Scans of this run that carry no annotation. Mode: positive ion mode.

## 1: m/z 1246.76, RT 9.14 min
{"masses": [176.93, 214.43, 226.95, 227.88, 256.97, 362.92, 388.66, 430.91, 498.90, 504.87, 512.92, 533.22, 566.89, 589.48, 634.86, 635.87, 686.51, 703.85, 707.62, 845.59, 895.79, 1143.27],
 "heights": [218, 247, 999, 223, 218, 393, 242, 373, 252, 218, 271, 238, 306, 247, 296, 223, 223, 446, 301, 257, 349, 247]}

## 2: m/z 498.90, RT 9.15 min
{"masses": [59.59, 63.64, 90.97, 93.00, 106.95, 108.39, 130.49, 140.15, 144.93, 145.08, 158.65, 158.96, 159.96, 162.94, 163.94, 202.93, 226.95, 230.93, 256.12, 298.91, 326.06, 495.82],
 "heights": [149, 136, 332, 152, 133, 152, 180, 130, 231, 164, 136, 771, 152, 247, 177, 183, 999, 205, 152, 152, 174, 205]}

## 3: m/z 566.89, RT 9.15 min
{"masses": [66.74, 88.26, 90.98, 91.07, 112.98, 143.69, 144.47, 158.56, 158.77, 158.96, 159.20, 159.97, 162.94, 171.06, 226.95, 227.96, 230.92, 256.40, 366.90, 434.90, 564.04, 567.29],
 "heights": [100, 64, 114, 97, 70, 73, 64, 81, 65, 999, 67, 76, 84, 65, 870, 64, 132, 67, 102, 73, 67, 65]}

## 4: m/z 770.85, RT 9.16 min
{"masses": [57.04, 59.10, 112.36, 134.59, 135.00, 148.26, 158.96, 185.11, 226.95, 227.96, 228.96, 294.94, 335.12, 362.93, 589.35, 622.12, 633.55, 726.18, 728.54, 744.49, 767.66, 768.02],
 "heights": [46, 49, 46, 49, 67, 49, 399, 66, 999, 52, 64, 81, 49, 157, 45, 45, 49, 55, 46, 47, 63, 46]}

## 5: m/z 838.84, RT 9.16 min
{"masses": [51.80, 69.93, 116.02, 125.94, 158.96, 215.77, 218.92, 226.95, 227.95, 227.99, 230.93, 242.93, 265.86, 294.94, 348.79, 362.93, 386.20, 430.91, 498.90, 505.33, 566.92, 821.16],
 "heights": [57, 47, 48, 54, 359, 59, 49, 999, 127, 82, 47, 50, 47, 160, 49, 246, 57, 188, 60, 50, 49, 50]}

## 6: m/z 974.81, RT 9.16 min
{"masses": [63.24, 95.75, 104.58, 158.90, 158.97, 208.30, 226.95, 227.97, 230.93, 294.94, 298.91, 362.93, 430.92, 430.98, 431.90, 434.89, 458.97, 498.90, 566.90, 634.86, 649.07, 705.46],
 "heights": [110, 98, 100, 102, 203, 93, 999, 80, 85, 123, 85, 588, 450, 94, 135, 87, 114, 338, 201, 118, 84, 80]}

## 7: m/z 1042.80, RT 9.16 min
{"masses": [64.91, 84.73, 104.37, 158.96, 226.95, 242.93, 265.95, 294.95, 362.92, 362.97, 375.25, 408.78, 430.92, 431.01, 431.91, 498.91, 505.29, 566.88, 570.85, 593.34, 634.87, 660.82],
 "heights": [95, 101, 101, 136, 999, 95, 107, 148, 413, 158, 95, 111, 304, 121, 115, 290, 95, 105, 107, 97, 129, 107]}

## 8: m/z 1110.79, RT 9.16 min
{"masses": [49.68, 158.96, 201.81, 226.95, 243.93, 247.95, 286.90, 294.95, 328.00, 362.93, 363.93, 374.68, 428.34, 430.91, 498.90, 533.49, 545.47, 566.89, 634.86, 702.86, 958.64, 1069.88],
 "heights": [127, 360, 130, 999, 127, 148, 127, 236, 135, 352, 127, 127, 127, 376, 344, 132, 154, 228, 164, 215, 135, 135]}

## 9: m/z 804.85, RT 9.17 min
{"masses": [69.39, 119.63, 144.92, 158.96, 209.11, 226.95, 237.11, 298.94, 303.92, 315.57, 329.24, 352.84, 362.92, 430.91, 443.83, 447.33, 491.39, 502.88, 532.04, 620.45, 738.77, 763.94],
 "heights": [141, 152, 144, 221, 138, 999, 166, 126, 149, 138, 287, 144, 146, 146, 190, 129, 138, 144, 129, 141, 158, 138]}

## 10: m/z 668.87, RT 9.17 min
{"masses": [123.05, 123.53, 158.46, 158.96, 172.09, 226.95, 226.98, 283.26, 289.15, 298.91, 329.25, 362.94, 389.25, 465.23, 495.86, 529.31, 543.29, 566.92, 583.55, 598.53, 639.77, 666.60],
 "heights": [142, 123, 115, 281, 129, 999, 150, 297, 118, 147, 118, 126, 214, 131, 110, 123, 112, 115, 121, 115, 121, 118]}

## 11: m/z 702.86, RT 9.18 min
{"masses": [62.13, 90.97, 90.99, 140.76, 149.13, 158.93, 158.96, 158.99, 160.97, 193.08, 200.15, 202.01, 226.95, 227.95, 251.12, 278.18, 362.92, 370.85, 430.93, 541.31, 670.96, 699.46],
 "heights": [45, 94, 50, 42, 56, 47, 871, 144, 53, 64, 45, 42, 999, 73, 42, 45, 123, 42, 42, 42, 50, 47]}

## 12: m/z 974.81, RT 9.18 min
{"masses": [144.69, 158.96, 194.64, 226.95, 226.99, 236.59, 270.93, 282.08, 283.71, 294.93, 327.19, 362.92, 363.93, 369.13, 413.28, 420.88, 422.66, 430.91, 498.89, 500.90, 636.38, 702.92],
 "heights": [47, 188, 53, 999, 45, 47, 50, 48, 45, 68, 47, 150, 77, 47, 55, 51, 46, 275, 50, 52, 53, 54]}

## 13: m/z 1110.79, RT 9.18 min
{"masses": [67.62, 103.14, 120.19, 158.96, 167.76, 203.08, 226.95, 270.30, 292.91, 294.93, 362.93, 403.60, 430.92, 438.18, 490.81, 497.33, 498.90, 566.89, 634.87, 783.30, 838.84, 1110.78],
 "heights": [66, 74, 64, 174, 63, 85, 999, 64, 63, 77, 251, 67, 197, 64, 60, 61, 285, 85, 63, 61, 98, 63]}

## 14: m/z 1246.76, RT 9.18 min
{"masses": [116.25, 215.92, 226.95, 227.95, 279.09, 285.60, 294.94, 430.91, 496.92, 498.90, 499.89, 566.89, 568.92, 622.78, 634.89, 670.52, 700.84, 706.82, 820.27, 974.78, 993.71, 1083.68],
 "heights": [245, 170, 999, 186, 182, 162, 241, 478, 174, 174, 182, 194, 162, 217, 284, 178, 178, 182, 186, 170, 205, 241]}

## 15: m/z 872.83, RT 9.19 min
{"masses": [50.34, 87.83, 133.00, 158.96, 162.94, 226.95, 227.95, 277.11, 286.99, 306.29, 322.24, 329.25, 402.84, 430.90, 430.93, 465.24, 520.84, 660.85, 813.66, 869.52, 869.74, 870.51],
 "heights": [212, 212, 225, 447, 239, 999, 252, 230, 208, 199, 248, 256, 230, 402, 248, 212, 239, 199, 279, 212, 199, 217]}

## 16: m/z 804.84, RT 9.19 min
{"masses": [50.96, 93.67, 158.96, 176.52, 181.09, 200.58, 226.95, 254.09, 298.92, 302.22, 309.96, 329.15, 362.92, 399.88, 430.91, 430.97, 469.34, 490.59, 570.87, 735.24, 783.87, 804.52],
 "heights": [315, 272, 509, 266, 266, 266, 999, 321, 363, 285, 333, 279, 388, 266, 436, 333, 266, 260, 272, 333, 303, 266]}

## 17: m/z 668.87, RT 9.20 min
{"masses": [81.26, 104.99, 122.11, 139.33, 158.96, 160.96, 226.95, 247.94, 263.84, 279.13, 281.14, 283.11, 307.15, 329.25, 334.14, 362.93, 363.00, 366.93, 390.89, 468.22, 598.90, 668.78],
 "heights": [184, 196, 160, 156, 352, 192, 999, 192, 232, 208, 188, 164, 176, 200, 180, 368, 196, 204, 200, 200, 176, 188]}

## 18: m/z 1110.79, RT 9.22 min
{"masses": [81.01, 90.98, 132.53, 158.96, 170.97, 208.65, 210.69, 225.08, 226.95, 227.96, 294.94, 298.92, 320.88, 329.23, 362.93, 407.18, 430.91, 434.89, 498.89, 566.90, 634.88, 826.25],
 "heights": [28, 34, 21, 152, 21, 24, 21, 21, 999, 64, 97, 31, 27, 34, 220, 22, 134, 21, 32, 23, 39, 24]}

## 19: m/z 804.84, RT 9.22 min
{"masses": [69.70, 108.20, 138.77, 140.46, 158.96, 186.03, 196.10, 197.09, 226.95, 263.12, 325.13, 351.22, 362.93, 373.27, 413.27, 416.84, 601.42, 671.41, 755.07, 788.70, 801.53, 802.87],
 "heights": [290, 309, 367, 303, 999, 303, 342, 329, 864, 309, 290, 367, 477, 303, 496, 297, 297, 322, 309, 342, 303, 425]}

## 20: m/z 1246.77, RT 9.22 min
{"masses": [68.32, 226.95, 362.92, 362.98, 379.07, 397.17, 424.91, 430.90, 432.90, 433.17, 456.98, 465.22, 500.90, 545.98, 566.86, 566.90, 680.06, 702.84, 708.36, 740.96, 788.73, 845.26],
 "heights": [179, 999, 257, 175, 167, 151, 143, 257, 143, 171, 167, 171, 163, 147, 155, 188, 143, 298, 147, 147, 143, 143]}

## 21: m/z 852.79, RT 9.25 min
{"masses": [152.49, 158.96, 174.97, 195.06, 226.95, 238.91, 243.93, 306.89, 308.90, 362.94, 370.86, 378.89, 398.84, 400.83, 444.88, 496.94, 534.34, 591.62, 716.46, 741.55, 815.53, 827.25],
 "heights": [211, 225, 206, 230, 999, 216, 253, 333, 258, 492, 216, 216, 235, 258, 230, 239, 220, 235, 258, 216, 244, 253]}

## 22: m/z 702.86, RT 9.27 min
{"masses": [145.67, 150.31, 158.97, 181.08, 226.95, 227.96, 263.12, 285.81, 305.22, 347.18, 377.22, 398.85, 427.00, 468.71, 565.14, 585.57, 589.53, 615.60, 630.91, 679.09, 699.48, 699.60],
 "heights": [231, 292, 510, 279, 999, 340, 224, 258, 306, 258, 272, 258, 231, 333, 258, 224, 272, 224, 292, 292, 231, 238]}

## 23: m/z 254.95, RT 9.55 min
{"masses": [70.82, 87.03, 124.90, 152.22, 152.95, 156.99, 158.93, 167.39, 174.98, 176.94, 183.91, 194.91, 198.93, 201.92, 213.42, 216.91, 216.95, 234.95, 236.81, 236.96, 252.96, 254.94],
 "heights": [354, 456, 496, 370, 417, 519, 393, 496, 503, 401, 999, 496, 708, 700, 401, 409, 566, 732, 448, 440, 393, 409]}

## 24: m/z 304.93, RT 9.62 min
{"masses": [71.66, 87.85, 112.02, 130.94, 144.89, 160.96, 186.89, 209.88, 227.88, 228.88, 229.89, 238.88, 243.90, 245.90, 246.90, 250.90, 261.92, 263.90, 264.91, 274.88, 290.41, 296.91],
 "heights": [251, 265, 194, 218, 185, 213, 223, 365, 521, 284, 189, 213, 218, 246, 204, 213, 232, 999, 223, 199, 199, 270]}

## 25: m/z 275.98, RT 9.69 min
{"masses": [95.11, 104.81, 129.61, 146.91, 161.05, 165.90, 167.92, 168.92, 176.62, 178.92, 183.91, 184.91, 186.93, 194.39, 194.95, 198.93, 199.93, 203.94, 213.93, 216.94, 234.95, 252.96],
 "heights": [269, 242, 220, 282, 229, 363, 260, 354, 220, 345, 300, 224, 636, 273, 264, 564, 220, 251, 403, 435, 999, 229]}

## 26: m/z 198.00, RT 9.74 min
{"masses": [61.29, 65.51, 66.93, 72.39, 72.64, 90.95, 101.75, 116.98, 118.93, 118.97, 120.95, 122.95, 127.94, 138.96, 140.96, 156.96, 158.97, 159.98, 168.98, 174.98, 176.98, 180.92],
 "heights": [212, 222, 232, 246, 256, 251, 246, 222, 309, 227, 304, 579, 217, 536, 314, 502, 309, 275, 251, 999, 719, 261]}

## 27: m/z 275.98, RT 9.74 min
{"masses": [134.94, 150.92, 167.92, 168.93, 178.92, 183.91, 186.94, 193.87, 193.91, 198.93, 199.94, 201.92, 203.94, 204.91, 208.41, 213.92, 216.94, 234.95, 236.95, 239.43, 251.14, 252.96],
 "heights": [207, 241, 529, 250, 318, 533, 212, 233, 220, 999, 245, 288, 372, 220, 224, 347, 699, 656, 334, 271, 207, 224]}

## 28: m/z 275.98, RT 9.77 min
{"masses": [89.02, 122.54, 137.02, 160.91, 162.93, 165.91, 167.91, 168.92, 178.93, 181.92, 183.91, 193.79, 195.91, 198.93, 200.93, 201.92, 213.91, 216.94, 217.94, 234.95, 235.95, 242.90],
 "heights": [216, 221, 216, 225, 216, 394, 208, 441, 242, 242, 610, 221, 311, 688, 212, 311, 277, 951, 260, 999, 268, 320]}

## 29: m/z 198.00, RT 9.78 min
{"masses": [68.01, 94.96, 96.94, 106.99, 120.95, 121.00, 122.95, 123.94, 126.96, 134.97, 138.96, 140.87, 140.96, 143.44, 156.96, 158.97, 173.05, 174.98, 175.02, 176.01, 177.01, 194.90],
 "heights": [301, 313, 295, 301, 999, 283, 463, 271, 289, 289, 584, 295, 481, 307, 867, 518, 277, 939, 325, 277, 373, 289]}

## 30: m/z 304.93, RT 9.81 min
{"masses": [57.78, 96.08, 156.98, 168.45, 168.86, 196.67, 208.88, 210.86, 211.88, 226.05, 227.36, 227.88, 228.88, 229.89, 230.92, 237.88, 238.89, 245.89, 249.40, 263.90, 264.41, 275.90],
 "heights": [257, 280, 263, 274, 240, 234, 240, 245, 268, 257, 394, 371, 308, 445, 325, 822, 228, 771, 263, 999, 303, 280]}

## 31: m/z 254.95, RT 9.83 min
{"masses": [79.23, 99.06, 137.03, 158.09, 167.92, 177.91, 178.92, 179.92, 183.91, 195.68, 198.93, 200.92, 200.94, 201.42, 208.93, 212.91, 216.94, 234.95, 236.88, 236.94, 237.42, 252.95],
 "heights": [400, 407, 377, 407, 414, 651, 999, 414, 947, 400, 659, 659, 392, 437, 570, 400, 740, 947, 377, 666, 437, 725]}

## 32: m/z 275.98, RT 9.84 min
{"masses": [107.35, 138.97, 150.92, 163.91, 167.93, 177.92, 180.91, 182.90, 183.91, 191.94, 195.92, 197.43, 198.93, 198.98, 216.94, 218.91, 234.95, 235.03, 236.95, 236.98, 252.96, 262.45],
 "heights": [168, 184, 216, 210, 213, 177, 222, 168, 229, 190, 264, 168, 658, 184, 616, 206, 999, 187, 235, 174, 177, 168]}

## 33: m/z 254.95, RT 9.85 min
{"masses": [90.26, 110.95, 115.96, 149.91, 150.57, 165.93, 167.92, 168.92, 172.92, 178.92, 180.92, 183.91, 185.92, 198.93, 200.92, 201.93, 208.93, 216.93, 224.91, 230.92, 234.95, 252.96],
 "heights": [275, 295, 275, 314, 320, 275, 487, 506, 346, 468, 346, 666, 327, 602, 263, 327, 275, 884, 314, 282, 999, 615]}

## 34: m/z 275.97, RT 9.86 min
{"masses": [132.90, 150.91, 156.95, 165.90, 167.92, 168.93, 177.91, 183.91, 198.93, 198.96, 201.42, 204.94, 206.92, 216.94, 220.90, 234.95, 235.95, 236.95, 242.91, 244.42, 252.97, 258.91],
 "heights": [396, 234, 283, 266, 230, 279, 320, 428, 990, 239, 279, 234, 234, 590, 279, 999, 544, 454, 239, 261, 297, 274]}

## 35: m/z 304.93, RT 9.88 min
{"masses": [100.43, 167.11, 170.96, 193.91, 198.10, 202.95, 208.91, 209.87, 224.86, 227.88, 228.87, 229.88, 237.88, 238.87, 239.89, 242.91, 245.90, 255.88, 263.91, 266.90, 275.89, 298.80],
 "heights": [231, 197, 187, 177, 197, 241, 266, 418, 197, 999, 325, 202, 502, 226, 226, 217, 212, 266, 704, 192, 276, 217]}

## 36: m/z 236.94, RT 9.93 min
{"masses": [111.69, 117.21, 120.95, 132.95, 134.93, 150.91, 151.23, 155.98, 160.91, 168.93, 179.06, 180.92, 182.94, 183.91, 191.91, 193.91, 198.41, 198.92, 217.92, 230.92, 234.96, 236.95],
 "heights": [494, 535, 535, 414, 515, 414, 636, 404, 454, 565, 424, 515, 545, 454, 444, 424, 535, 454, 424, 414, 999, 444]}

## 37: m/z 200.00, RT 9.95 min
{"masses": [60.57, 88.12, 90.82, 109.79, 113.97, 115.97, 116.92, 120.96, 134.94, 136.97, 138.96, 140.96, 141.96, 149.99, 156.96, 156.98, 157.98, 158.97, 166.93, 168.96, 174.98, 182.93],
 "heights": [258, 220, 253, 253, 263, 225, 215, 215, 244, 225, 550, 411, 344, 258, 430, 516, 220, 999, 215, 272, 349, 220]}

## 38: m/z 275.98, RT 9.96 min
{"masses": [88.86, 149.91, 160.90, 165.90, 167.91, 171.92, 173.94, 180.92, 183.90, 198.93, 198.96, 200.93, 201.92, 216.94, 218.98, 221.93, 230.93, 234.95, 235.95, 236.94, 252.95, 254.90],
 "heights": [252, 230, 230, 393, 340, 225, 239, 539, 261, 553, 252, 305, 500, 672, 234, 234, 221, 999, 261, 349, 336, 234]}

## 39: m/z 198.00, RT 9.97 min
{"masses": [60.03, 66.75, 83.58, 84.89, 116.99, 118.06, 118.93, 121.96, 126.94, 128.97, 132.90, 135.44, 138.96, 139.95, 140.96, 152.95, 156.97, 166.14, 168.92, 174.98, 175.97, 176.98],
 "heights": [200, 160, 190, 206, 177, 190, 190, 223, 200, 167, 160, 157, 999, 324, 262, 174, 580, 157, 170, 269, 279, 328]}

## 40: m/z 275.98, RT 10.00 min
{"masses": [67.74, 165.90, 167.92, 168.92, 176.90, 185.93, 185.96, 192.52, 198.93, 208.92, 209.94, 213.92, 216.94, 216.98, 217.95, 231.38, 233.92, 234.95, 236.95, 242.92, 249.03, 252.96],
 "heights": [289, 492, 719, 412, 294, 308, 265, 251, 407, 511, 256, 450, 862, 270, 251, 270, 284, 999, 402, 502, 275, 308]}

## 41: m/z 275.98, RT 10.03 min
{"masses": [51.30, 132.91, 134.94, 140.92, 150.91, 156.89, 158.94, 160.91, 177.92, 180.92, 198.93, 198.95, 201.91, 207.07, 209.95, 216.94, 217.94, 234.95, 235.91, 235.95, 236.95, 248.94],
 "heights": [168, 199, 174, 156, 180, 159, 159, 180, 186, 202, 559, 235, 162, 171, 208, 241, 205, 999, 162, 269, 260, 180]}

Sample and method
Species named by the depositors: Actinomyces
Instrument: maXis
Study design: Fractions of extracts from 39 marine-derived actinomycete bacterial strains were analysed by LC-MS for natural product discovery. Solvent blanks are interspersed between samples. No experimental comparison is designed.
Data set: ICBG Stuffs Upload
Accession: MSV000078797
